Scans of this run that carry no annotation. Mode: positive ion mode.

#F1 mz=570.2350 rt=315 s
110.0712,19 | 129.1016,17 | 169.0926,11 | 213.0839,12 | 217.1001,11 | 534.2059,23 | 535.2094,19 | 552.2260,100 | 552.7293,15 | 553.2252,37 | 554.2364,47 | 555.2429,15 | 556.2132,18 | 570.2357,43

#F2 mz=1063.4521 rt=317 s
301.1028,34 | 335.2379,26 | 430.1463,100 | 431.1378,34 | 518.2545,36 | 520.2498,25 | 536.2635,38 | 543.2306,64 | 614.2606,56 | 615.2745,28 | 685.3076,52 | 798.3786,29 | 891.4946,26 | 1063.4565,52

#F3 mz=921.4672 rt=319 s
110.0729,80 | 209.0963,86 | 276.1350,67 | 358.2005,77 | 365.2256,65 | 452.2499,94 | 502.2552,75 | 552.2346,100 | 603.2783,96 | 604.2948,88 | 604.7758,67 | 705.3883,68 | 771.7054,80 | 778.8779,65

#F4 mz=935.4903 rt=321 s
136.0760,57 | 235.1427,79 | 263.1392,55 | 364.1841,36 | 402.2339,71 | 421.2090,39 | 435.2304,45 | 452.2308,39 | 489.2700,43 | 697.3584,47 | 804.3867,100 | 805.3876,38 | 917.4573,39 | 918.4583,38

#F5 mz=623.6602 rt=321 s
455.9865,3 | 475.9924,4 | 477.9881,6 | 540.0062,11 | 558.0166,3 | 622.0287,100

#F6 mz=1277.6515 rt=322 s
129.0998,58 | 229.1179,57 | 242.1483,48 | 294.1902,51 | 314.1457,65 | 333.2156,57 | 358.1532,51 | 503.2209,58 | 575.3035,51 | 688.4120,82 | 1072.5095,59 | 1075.5605,52 | 1271.6190,72 | 1277.6632,100

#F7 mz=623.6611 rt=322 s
393.9710,4 | 477.9886,4 | 540.0059,15 | 558.0145,4 | 622.0289,100

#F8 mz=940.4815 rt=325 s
129.1039,52 | 215.1372,31 | 240.1008,38 | 244.1286,29 | 258.1078,73 | 260.1014,30 | 329.1829,31 | 357.1753,52 | 358.1809,48 | 428.2090,48 | 527.2802,44 | 654.2926,35 | 882.4517,28 | 940.4903,100

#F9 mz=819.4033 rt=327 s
129.1022,100 | 173.1266,39 | 185.1287,37 | 186.1212,29 | 187.1091,45 | 187.1433,34 | 201.1198,57 | 231.0600,35 | 240.1321,29 | 242.1094,41 | 256.1634,44 | 260.1047,45 | 266.1481,31 | 411.2472,31

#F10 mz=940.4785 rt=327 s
120.0797,43 | 129.1019,100 | 171.1128,41 | 187.1436,43 | 214.1553,33 | 243.1332,30 | 245.0871,32 | 260.1078,47 | 357.1739,54 | 428.2153,36 | 668.9113,30 | 829.3578,38 | 872.4206,31 | 940.4777,39

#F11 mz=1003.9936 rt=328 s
181.0988,51 | 199.1073,44 | 280.1650,52 | 298.1761,46 | 394.2083,100 | 395.2050,43 | 412.2198,43 | 442.2741,50 | 445.2404,45 | 493.2759,77 | 896.9454,69 | 897.4382,65 | 973.4681,41 | 1003.9929,44

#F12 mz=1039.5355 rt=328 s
129.1019,46 | 300.1241,31 | 363.1634,44 | 406.2094,35 | 647.2971,33 | 822.9367,100 | 823.4518,51 | 823.9435,51 | 858.9612,31 | 915.5266,32 | 999.5723,58 | 1000.5776,32 | 1037.9336,32 | 1039.5378,89

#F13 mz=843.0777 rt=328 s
110.0726,53 | 129.1011,100 | 136.0744,36 | 157.1338,27 | 182.0814,30 | 187.1429,31 | 201.1224,26 | 215.1414,45 | 260.1032,46 | 353.1764,38 | 462.2638,26 | 516.2461,27 | 534.2524,86 | 535.2495,29

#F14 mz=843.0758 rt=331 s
110.0721,54 | 129.1024,100 | 136.0768,66 | 157.0934,48 | 167.1167,51 | 182.0790,51 | 187.1057,46 | 187.1389,55 | 213.0849,54 | 243.1318,54 | 260.1025,63 | 401.1684,46 | 534.2573,76 | 535.2568,58

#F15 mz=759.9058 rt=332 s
102.0552,43 | 129.1036,74 | 147.1104,37 | 197.1277,47 | 201.1255,100 | 226.1119,31 | 227.1009,40 | 229.1199,49 | 244.1637,59 | 245.1742,36 | 339.1978,34 | 411.2228,34 | 559.2338,36 | 572.2704,32

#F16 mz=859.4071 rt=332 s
120.0800,28 | 129.1013,61 | 187.1400,34 | 213.0840,27 | 226.1156,27 | 260.1095,31 | 312.1587,28 | 335.2346,26 | 462.2576,27 | 500.2196,25 | 538.2809,28 | 588.2824,33 | 685.3154,100 | 686.3085,46

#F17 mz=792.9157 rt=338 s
319.2397,10 | 337.2507,23 | 462.2660,100 | 463.2695,31 | 464.2650,8 | 480.2771,23 | 498.2835,8 | 500.2126,34 | 501.2145,11 | 502.2565,9 | 518.2239,12 | 538.2788,18 | 554.2439,12 | 560.2581,8

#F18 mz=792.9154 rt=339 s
319.2403,8 | 337.2512,27 | 338.2520,9 | 462.2655,100 | 463.2672,28 | 480.2797,14 | 484.2480,8 | 500.2109,39 | 501.2170,13 | 518.2211,12 | 520.2710,8 | 538.2791,17 | 554.2461,16 | 560.2604,9

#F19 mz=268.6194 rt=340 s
105.0720,55 | 137.1074,53 | 145.0997,63 | 153.0171,100 | 170.1076,58 | 172.0417,60 | 184.1276,52 | 197.0593,62 | 205.1235,58 | 213.0575,100 | 215.0694,80 | 224.9850,63 | 227.1785,54 | 243.0679,78

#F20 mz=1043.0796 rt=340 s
337.2517,23 | 462.2670,100 | 463.2697,37 | 464.2657,11 | 480.2763,58 | 481.2786,18 | 498.2877,33 | 499.2891,11 | 516.2957,16 | 520.2676,22 | 538.2786,87 | 539.2823,27 | 540.2811,11 | 1031.5828,16

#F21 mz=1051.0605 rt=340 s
337.2512,15 | 413.2627,14 | 462.2666,91 | 463.2683,26 | 464.2650,12 | 480.2751,30 | 481.2796,13 | 498.2868,23 | 499.2896,9 | 502.2573,12 | 516.2977,11 | 520.2692,21 | 538.2798,100 | 539.2830,32

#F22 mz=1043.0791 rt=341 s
337.2523,19 | 413.2676,10 | 462.2654,100 | 463.2680,29 | 480.2780,47 | 481.2767,23 | 498.2859,40 | 516.2972,11 | 520.2672,19 | 538.2786,79 | 539.2818,35 | 540.2800,12 | 1031.5885,18 | 1032.5925,10

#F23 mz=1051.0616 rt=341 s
337.2527,11 | 413.2633,11 | 462.2648,83 | 463.2675,23 | 480.2741,43 | 498.2866,23 | 500.2115,12 | 502.2603,13 | 520.2678,26 | 538.2783,100 | 539.2822,32 | 540.2818,9 | 554.2395,8 | 560.2615,9

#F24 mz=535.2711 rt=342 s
148.0037,82 | 319.2404,19 | 337.2505,44 | 338.2516,17 | 395.2542,41 | 413.2640,40 | 462.2654,100 | 463.2676,30 | 484.2462,64 | 500.2134,55 | 501.2169,21 | 502.2565,60 | 518.2191,28 | 520.2685,31

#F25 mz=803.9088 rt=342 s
319.2438,8 | 337.2516,30 | 338.2542,9 | 462.2654,100 | 463.2684,20 | 464.2662,9 | 480.2785,25 | 498.2895,8 | 500.2109,13 | 520.2661,9 | 534.1981,9 | 538.2806,12 | 554.2426,11 | 560.2596,8

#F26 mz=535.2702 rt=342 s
126.0220,15 | 148.0034,97 | 227.1420,17 | 319.2424,15 | 337.2513,56 | 395.2542,42 | 413.2643,43 | 462.2647,100 | 463.2689,40 | 484.2480,57 | 500.2120,39 | 502.2572,54 | 518.2238,23 | 520.2668,35

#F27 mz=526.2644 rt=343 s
148.0048,47 | 185.1296,26 | 227.1423,22 | 337.2506,76 | 395.2517,36 | 413.2653,44 | 462.2667,100 | 463.2682,33 | 474.2449,74 | 474.7509,29 | 475.2440,22 | 484.2412,68 | 502.2547,31 | 520.2608,48

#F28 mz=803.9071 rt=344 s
319.2411,14 | 337.2541,52 | 338.2563,15 | 395.2536,18 | 413.2610,15 | 462.2667,100 | 463.2678,43 | 480.2771,21 | 500.2085,19 | 502.2542,14 | 518.1867,16 | 520.2657,15 | 538.2784,29 | 554.2451,16

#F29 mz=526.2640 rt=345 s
148.0043,96 | 319.2415,31 | 337.2503,46 | 395.2559,24 | 413.2645,32 | 462.2662,100 | 463.2701,37 | 474.2399,46 | 474.7500,43 | 475.2463,35 | 484.2458,71 | 485.2476,52 | 502.2572,60 | 520.2570,33

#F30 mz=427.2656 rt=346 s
103.0500,5 | 121.0631,5 | 133.1056,5 | 167.0842,5 | 227.0826,5 | 248.1537,5 | 260.2007,5 | 279.0906,6 | 308.1196,6 | 312.1045,6 | 322.6986,6 | 408.6958,5 | 425.2534,7 | 427.2662,100

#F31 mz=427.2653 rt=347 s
140.0548,3 | 147.0783,3 | 155.0979,4 | 157.1020,4 | 158.9785,3 | 175.1438,4 | 203.1360,3 | 231.0768,4 | 306.1594,4 | 322.2376,3 | 327.1789,5 | 342.1718,3 | 425.2517,4 | 427.2659,100

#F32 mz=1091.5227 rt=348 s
227.1727,32 | 462.2640,70 | 480.2747,22 | 502.2527,35 | 538.2728,26 | 560.2635,48 | 561.2629,26 | 960.7709,21 | 1044.9294,18 | 1088.5032,30 | 1089.0358,24 | 1089.4944,28 | 1090.0167,23 | 1091.5135,100

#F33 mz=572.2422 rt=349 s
516.1122,16 | 516.1848,100 | 517.1874,27 | 518.1962,45 | 519.1785,18 | 534.1972,55 | 535.1785,16 | 536.1879,22 | 536.2198,30 | 552.2105,26 | 554.2454,90 | 555.1975,16 | 555.2444,38 | 570.2134,30

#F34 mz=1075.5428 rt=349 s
337.2530,45 | 371.1903,20 | 462.2622,72 | 500.2178,47 | 502.2344,21 | 502.2652,27 | 538.2803,46 | 554.2378,30 | 560.2607,100 | 561.2625,39 | 562.2599,31 | 1038.5206,21 | 1055.5577,31 | 1075.5369,37

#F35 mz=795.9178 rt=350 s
173.1260,32 | 319.2398,34 | 337.2524,76 | 462.2614,100 | 463.2690,73 | 464.2770,31 | 500.2180,46 | 501.2060,43 | 502.2181,30 | 502.2613,31 | 520.2686,41 | 538.2793,80 | 554.2455,95 | 560.2604,82

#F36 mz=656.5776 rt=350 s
171.0744,14 | 173.1268,100 | 175.1277,12 | 185.1304,20 | 201.1226,44 | 219.0778,25 | 247.0758,13 | 258.1482,14 | 316.1453,18 | 358.7134,25 | 419.1232,15 | 593.2914,13 | 630.9873,14 | 631.3383,12

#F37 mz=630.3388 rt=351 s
110.0688,58 | 120.0804,36 | 185.1631,100 | 201.1004,42 | 213.1563,36 | 218.1468,46 | 229.1035,32 | 267.1072,49 | 285.1329,37 | 317.2117,30 | 342.1853,40 | 380.2096,33 | 418.2671,46 | 554.2451,40

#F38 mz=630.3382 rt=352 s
110.0715,100 | 120.0811,46 | 185.1649,70 | 218.1512,75 | 229.1047,46 | 235.1047,41 | 285.1298,45 | 311.1770,37 | 342.1812,46 | 343.1985,36 | 418.2657,34 | 470.2365,40 | 501.1981,36 | 554.2481,36

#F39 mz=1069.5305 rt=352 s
351.1908,40 | 462.2668,82 | 500.2114,87 | 501.2148,38 | 506.7462,37 | 538.2717,50 | 554.2446,100 | 555.2608,37 | 961.4814,53 | 1015.4946,48 | 1016.5173,42 | 1033.4977,59 | 1034.5374,40 | 1051.5120,38

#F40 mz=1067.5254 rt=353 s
171.1128,40 | 285.1321,34 | 323.2028,60 | 351.2048,84 | 462.2623,40 | 500.2137,84 | 501.2094,35 | 506.2465,34 | 521.2667,33 | 554.2476,100 | 799.3287,36 | 912.4285,36 | 961.4888,36 | 1011.4902,59

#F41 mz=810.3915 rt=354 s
136.0749,39 | 159.1130,23 | 256.1249,23 | 257.1381,24 | 285.1315,23 | 323.2062,28 | 462.2679,23 | 552.2047,25 | 554.2435,100 | 575.2265,22 | 701.2599,23 | 771.3107,28 | 799.3351,23 | 800.3354,24

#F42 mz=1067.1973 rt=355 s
169.1345,68 | 171.1106,69 | 197.1263,65 | 203.1373,56 | 323.2046,52 | 351.1985,88 | 462.2653,72 | 500.2185,59 | 554.2460,88 | 560.2646,57 | 563.2964,50 | 799.3433,59 | 912.4087,70 | 1011.4742,100

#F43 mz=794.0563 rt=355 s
173.1278,100 | 174.1275,18 | 175.1174,13 | 201.1236,53 | 219.0773,22 | 247.0760,17 | 316.1498,56 | 462.2701,22 | 473.2824,24 | 554.2331,24 | 667.8452,17 | 767.8868,17 | 768.3929,31 | 768.8909,18

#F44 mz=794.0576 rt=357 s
129.1008,16 | 173.1281,100 | 174.1304,25 | 175.1194,23 | 201.1230,48 | 219.0809,18 | 316.1497,68 | 362.1030,17 | 462.2686,15 | 473.2812,24 | 554.2503,20 | 668.3459,14 | 768.3777,13 | 768.8897,24

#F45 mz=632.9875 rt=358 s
120.0820,37 | 129.1027,31 | 159.1121,100 | 181.0513,16 | 201.1217,17 | 215.0924,15 | 245.0767,57 | 337.2565,15 | 344.1405,15 | 433.2050,18 | 536.2338,35 | 538.2620,19 | 547.2139,17 | 554.2454,16

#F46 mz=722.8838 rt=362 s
129.1013,25 | 169.0573,17 | 187.0705,47 | 200.1444,16 | 244.1247,17 | 254.1451,15 | 375.2369,22 | 397.2080,17 | 554.2532,39 | 573.3090,100 | 573.8146,37 | 574.3124,23 | 630.3237,22 | 658.3082,17

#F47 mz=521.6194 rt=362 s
128.0173,32 | 129.1025,55 | 148.0040,100 | 217.0803,84 | 256.0923,38 | 338.2469,42 | 395.2498,35 | 456.3041,34 | 464.2630,48 | 465.2767,32 | 486.2601,44 | 502.2555,94 | 503.2602,31 | 504.2652,30

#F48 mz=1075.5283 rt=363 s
171.1138,23 | 211.1438,21 | 212.1000,26 | 229.1146,24 | 337.2473,32 | 462.2646,48 | 520.2706,25 | 538.2867,30 | 554.2401,58 | 560.2593,100 | 572.3281,27 | 951.4924,22 | 1055.5659,27 | 1075.5330,23

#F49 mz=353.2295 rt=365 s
117.0718,8 | 158.9936,8 | 160.0668,9 | 173.0981,8 | 187.1163,13 | 190.9804,9 | 228.0735,10 | 263.1337,8 | 275.1384,9 | 283.2154,10 | 303.0612,9 | 308.7909,10 | 316.1328,10 | 353.2281,100

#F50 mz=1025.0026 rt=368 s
159.0866,36 | 212.1054,29 | 280.1642,33 | 353.1805,33 | 436.2177,94 | 454.2269,45 | 462.2674,34 | 535.2889,100 | 536.2843,32 | 553.2966,55 | 571.3195,35 | 700.3670,28 | 896.9402,34 | 974.4424,45

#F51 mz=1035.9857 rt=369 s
136.0774,26 | 337.2458,36 | 338.2527,30 | 462.2665,96 | 463.2701,75 | 480.2794,38 | 481.2916,26 | 498.2899,33 | 520.2739,28 | 538.2811,33 | 554.2327,34 | 560.2606,25 | 1011.4762,30 | 1035.9775,100

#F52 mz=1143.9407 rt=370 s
136.0767,69 | 215.1369,64 | 225.1185,34 | 233.1293,46 | 243.1321,100 | 261.1218,47 | 361.1938,31 | 406.1956,34 | 462.2605,31 | 474.2879,32 | 531.3100,27 | 999.5407,45 | 1009.5571,38 | 1143.9341,37

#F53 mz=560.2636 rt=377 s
199.1536,8 | 319.2416,12 | 462.2647,9 | 500.2094,7 | 504.2113,14 | 506.2325,9 | 507.2273,7 | 508.2413,9 | 522.2236,8 | 524.2393,15 | 525.2451,12 | 554.2436,18 | 558.2373,23 | 560.2626,100

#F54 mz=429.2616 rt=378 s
97.0273,11 | 149.0146,11 | 169.1075,10 | 177.0588,11 | 197.1534,10 | 207.1327,10 | 218.0984,11 | 245.1363,12 | 253.0849,10 | 304.0725,10 | 397.7228,12 | 414.3245,10 | 427.2637,16 | 429.2566,100

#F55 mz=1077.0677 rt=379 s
234.1449,15 | 259.0902,10 | 330.1301,46 | 347.2282,10 | 401.1652,46 | 402.1696,10 | 500.2292,36 | 501.2344,10 | 560.2565,17 | 560.3364,9 | 716.3267,10 | 844.4949,13 | 1075.5145,11 | 1077.0635,100

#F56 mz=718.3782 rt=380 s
120.0812,43 | 129.1014,47 | 169.0944,21 | 200.1386,25 | 214.1193,37 | 234.1456,53 | 241.0828,54 | 259.0931,30 | 330.1290,100 | 356.1936,28 | 401.1641,41 | 427.2344,24 | 560.3428,25 | 632.3356,20

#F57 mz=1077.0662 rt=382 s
228.1356,18 | 234.1445,41 | 242.1491,20 | 330.1298,39 | 347.2391,17 | 401.1674,38 | 418.2631,24 | 464.2760,24 | 500.2251,21 | 613.3121,18 | 734.3257,17 | 1073.5706,17 | 1075.5164,29 | 1077.0697,100

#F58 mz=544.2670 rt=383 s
121.1004,9 | 141.0695,10 | 148.0054,12 | 251.1737,13 | 293.2229,9 | 508.2509,25 | 510.2504,12 | 522.2469,9 | 524.2408,18 | 526.2632,11 | 536.2155,9 | 538.2498,17 | 542.2479,20 | 544.2662,100

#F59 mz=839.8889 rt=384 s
120.0802,34 | 129.1036,49 | 187.1429,34 | 215.1395,67 | 229.0896,51 | 233.0960,29 | 251.1039,100 | 285.1494,29 | 471.7178,38 | 528.2576,46 | 545.1915,32 | 546.1813,30 | 554.2437,32 | 641.2518,32

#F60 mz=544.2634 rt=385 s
242.0047,11 | 297.2615,16 | 339.2635,14 | 464.2530,12 | 491.2876,11 | 508.2463,12 | 509.2501,14 | 524.3149,11 | 526.2599,21 | 527.2802,15 | 528.2551,18 | 538.2421,14 | 542.2491,16 | 544.2671,100

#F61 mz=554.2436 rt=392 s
110.0692,6 | 143.1264,8 | 439.3115,5 | 440.3262,5 | 457.3279,12 | 458.3262,6 | 475.3339,21 | 476.3373,8 | 502.2913,8 | 518.1942,6 | 520.2325,6 | 536.2415,21 | 538.2491,35 | 554.2455,100

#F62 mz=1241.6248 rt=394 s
129.1005,29 | 258.1451,79 | 426.2370,54 | 464.2703,30 | 517.2605,52 | 518.2670,28 | 544.2679,31 | 554.3331,28 | 598.3204,30 | 616.3278,45 | 683.3660,38 | 730.3711,30 | 877.4407,28 | 1241.6206,100

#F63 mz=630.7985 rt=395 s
120.0800,20 | 129.1012,11 | 131.0786,27 | 141.1021,10 | 159.0763,16 | 169.0939,13 | 191.1728,16 | 258.1462,20 | 317.1396,12 | 538.2522,100 | 539.2556,26 | 540.2449,17 | 556.2641,25 | 594.2996,13

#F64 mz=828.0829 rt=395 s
120.0817,53 | 129.1021,38 | 159.0735,36 | 169.0962,39 | 200.1366,31 | 258.1443,100 | 262.1247,27 | 357.1776,27 | 358.1846,24 | 426.2290,60 | 517.2501,25 | 554.3290,24 | 683.3762,26 | 812.4203,39

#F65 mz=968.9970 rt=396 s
186.1210,39 | 203.1421,40 | 330.1289,100 | 356.1900,60 | 401.1658,57 | 402.1667,40 | 500.2316,79 | 587.2621,46 | 690.3353,35 | 718.8460,41 | 747.3654,78 | 747.8713,31 | 832.4003,33 | 867.9369,39

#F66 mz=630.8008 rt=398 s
120.0795,20 | 183.1509,26 | 258.1395,19 | 346.1838,24 | 346.6792,47 | 383.2042,19 | 536.2297,24 | 538.2491,100 | 539.2614,48 | 556.2596,34 | 559.2581,19 | 594.2989,48 | 595.3007,43 | 596.3093,19

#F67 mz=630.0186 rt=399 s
120.0813,23 | 183.1487,14 | 185.1303,10 | 227.0977,11 | 269.1255,13 | 286.1514,11 | 346.6706,12 | 402.7110,11 | 538.2499,100 | 539.2590,16 | 556.2673,31 | 557.2687,12 | 594.2991,31 | 595.3010,15

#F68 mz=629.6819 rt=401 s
119.0850,16 | 183.1512,18 | 203.1785,22 | 249.1182,14 | 380.9081,15 | 464.2833,17 | 537.2410,16 | 538.2507,100 | 539.2435,56 | 540.2618,17 | 541.2468,24 | 543.2628,14 | 556.2543,32 | 594.2928,32

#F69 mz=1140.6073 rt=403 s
129.1015,20 | 136.0714,17 | 159.0892,20 | 188.1036,16 | 257.1232,17 | 261.1550,21 | 321.1186,20 | 322.1341,18 | 434.2080,24 | 435.2118,26 | 458.2216,17 | 494.2906,19 | 608.3308,28 | 1140.6105,100

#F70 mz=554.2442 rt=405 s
367.0837,8 | 387.2776,8 | 414.3156,7 | 453.1557,8 | 461.8139,7 | 518.2151,12 | 519.2156,8 | 536.2313,22 | 537.2198,9 | 537.2543,12 | 538.2415,19 | 538.2476,11 | 539.2452,13 | 554.2469,100

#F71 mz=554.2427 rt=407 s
137.0609,11 | 184.0718,13 | 346.9893,10 | 364.4043,11 | 440.4848,11 | 465.2535,14 | 475.3243,11 | 521.2365,11 | 532.7887,11 | 536.2245,22 | 536.2552,17 | 537.2236,13 | 538.2484,18 | 554.2458,100

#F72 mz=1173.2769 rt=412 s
129.1005,50 | 201.0843,34 | 217.0777,35 | 272.1593,37 | 282.1422,100 | 300.1521,99 | 369.1780,66 | 387.1891,38 | 498.2187,88 | 516.2291,56 | 629.3093,77 | 630.3104,37 | 700.3461,36 | 1173.2766,52

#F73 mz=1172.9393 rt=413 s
183.0808,25 | 201.0834,42 | 256.1258,34 | 282.1429,58 | 283.1483,34 | 300.1539,100 | 369.1743,85 | 387.1862,29 | 498.2148,80 | 516.2321,26 | 558.3535,31 | 629.3085,66 | 700.3577,41 | 1172.9451,53

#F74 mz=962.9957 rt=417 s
136.0721,48 | 147.0634,54 | 197.1263,40 | 203.1788,47 | 212.0976,45 | 423.3595,89 | 424.3701,42 | 491.2325,41 | 491.7419,70 | 500.2423,83 | 507.1336,100 | 808.4510,43 | 816.4421,48 | 853.4284,54

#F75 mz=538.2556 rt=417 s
109.0984,24 | 121.1048,23 | 184.0733,30 | 203.1799,25 | 261.0254,30 | 279.0384,26 | 335.0283,30 | 425.0903,31 | 481.0829,71 | 500.2452,27 | 500.7505,32 | 501.2367,31 | 520.2500,26 | 538.2498,100

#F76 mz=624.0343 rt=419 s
393.9688,4 | 415.9718,3 | 455.9820,4 | 477.9887,4 | 540.0041,12 | 558.0154,3 | 622.0292,100 | 624.0373,3

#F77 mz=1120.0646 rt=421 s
120.0807,58 | 129.1012,26 | 159.0756,21 | 199.0692,20 | 199.1087,39 | 227.1009,20 | 229.0834,26 | 235.1062,26 | 244.0923,100 | 245.0947,19 | 246.1074,46 | 357.1397,75 | 470.2211,41 | 1084.5112,26

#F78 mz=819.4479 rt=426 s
120.0809,27 | 129.0991,25 | 143.1131,15 | 225.1045,16 | 226.0760,17 | 231.1131,13 | 244.0885,16 | 269.0648,15 | 361.0746,18 | 379.1095,14 | 645.3317,13 | 790.4486,13 | 817.4095,15 | 819.4451,100

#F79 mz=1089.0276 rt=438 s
129.1013,26 | 145.0499,71 | 167.1590,25 | 231.1013,25 | 403.2428,25 | 405.3615,32 | 423.3571,63 | 424.3644,39 | 482.2397,30 | 491.2449,26 | 507.1274,100 | 733.8999,27 | 963.4672,28 | 964.4711,35

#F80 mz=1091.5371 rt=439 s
120.0787,14 | 129.1021,12 | 145.0494,17 | 201.1235,10 | 217.1927,9 | 244.0919,10 | 331.0949,9 | 423.3598,13 | 507.1278,30 | 744.3332,10 | 830.4296,9 | 837.4297,10 | 943.7549,10 | 1091.5363,100

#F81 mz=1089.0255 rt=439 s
120.0810,61 | 127.0388,66 | 177.1609,49 | 354.1778,59 | 423.3588,93 | 425.2234,50 | 473.2177,62 | 489.1193,49 | 507.1345,100 | 813.3870,48 | 835.4122,48 | 964.4760,66 | 1041.4620,48 | 1086.9717,64

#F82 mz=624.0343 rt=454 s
393.9720,4 | 455.9859,3 | 475.9948,5 | 477.9903,5 | 540.0053,13 | 558.0108,5 | 622.0295,100 | 624.0341,3

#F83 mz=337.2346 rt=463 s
144.0636,9 | 184.9625,8 | 185.1304,11 | 223.1006,8 | 253.1416,9 | 267.1423,7 | 269.9242,8 | 271.1256,8 | 272.9803,9 | 274.0105,8 | 276.9835,9 | 313.1497,10 | 335.2292,9 | 337.2315,100

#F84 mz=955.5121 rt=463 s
214.1565,69 | 226.1190,60 | 230.1122,100 | 242.1491,74 | 257.1222,58 | 258.1082,62 | 275.1334,66 | 340.1563,66 | 357.1738,88 | 376.1806,85 | 468.2193,58 | 485.2316,69 | 486.2304,73 | 617.3193,65

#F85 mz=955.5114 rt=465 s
214.1547,60 | 230.1118,100 | 242.1490,49 | 243.1333,47 | 258.1087,64 | 325.1823,62 | 357.1731,92 | 376.1823,58 | 438.2014,47 | 485.2383,66 | 486.2362,48 | 504.2393,56 | 617.3278,98 | 953.5160,64

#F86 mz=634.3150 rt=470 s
116.0159,20 | 129.0682,28 | 131.0877,22 | 143.0827,17 | 144.0112,28 | 162.0219,58 | 169.0974,21 | 171.1191,19 | 179.0476,100 | 233.0569,54 | 291.0585,21 | 308.0879,24 | 505.2656,23 | 506.2589,26

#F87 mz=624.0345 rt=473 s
393.9706,4 | 415.9691,4 | 455.9862,5 | 475.9942,4 | 477.9857,7 | 540.0063,10 | 558.0177,7 | 622.0294,100

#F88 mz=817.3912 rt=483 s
129.1036,14 | 173.1256,15 | 187.0704,11 | 203.0127,14 | 241.0309,10 | 361.0348,100 | 362.0419,14 | 398.0201,10 | 605.8087,10 | 634.8790,13 | 635.3555,10 | 729.7268,10 | 742.3699,10 | 817.3887,83

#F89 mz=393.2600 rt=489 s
98.9767,10 | 212.9095,15 | 243.1072,10 | 250.9931,12 | 259.0305,10 | 261.1295,11 | 269.8492,10 | 279.9927,11 | 285.0976,12 | 291.1785,11 | 305.1397,14 | 387.1683,10 | 391.2427,12 | 393.2610,100

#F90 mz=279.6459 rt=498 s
104.1081,30 | 124.9993,59 | 135.9234,20 | 136.9311,74 | 154.9421,29 | 162.9474,31 | 163.9581,21 | 180.9574,28 | 181.0294,26 | 181.0559,19 | 184.0735,100 | 190.9679,19 | 240.0984,46 | 241.1054,20

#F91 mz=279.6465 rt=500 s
104.1071,29 | 112.9892,30 | 118.9197,21 | 124.9990,61 | 136.9303,44 | 139.0306,24 | 154.9405,26 | 162.9456,42 | 166.0604,28 | 180.9574,28 | 181.0230,22 | 184.0726,100 | 198.9675,17 | 240.0993,33

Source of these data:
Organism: Mus musculus
MS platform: maXis
Preparation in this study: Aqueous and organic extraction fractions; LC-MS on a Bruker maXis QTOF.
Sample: extract: aqueous
Project: Mouse dataset
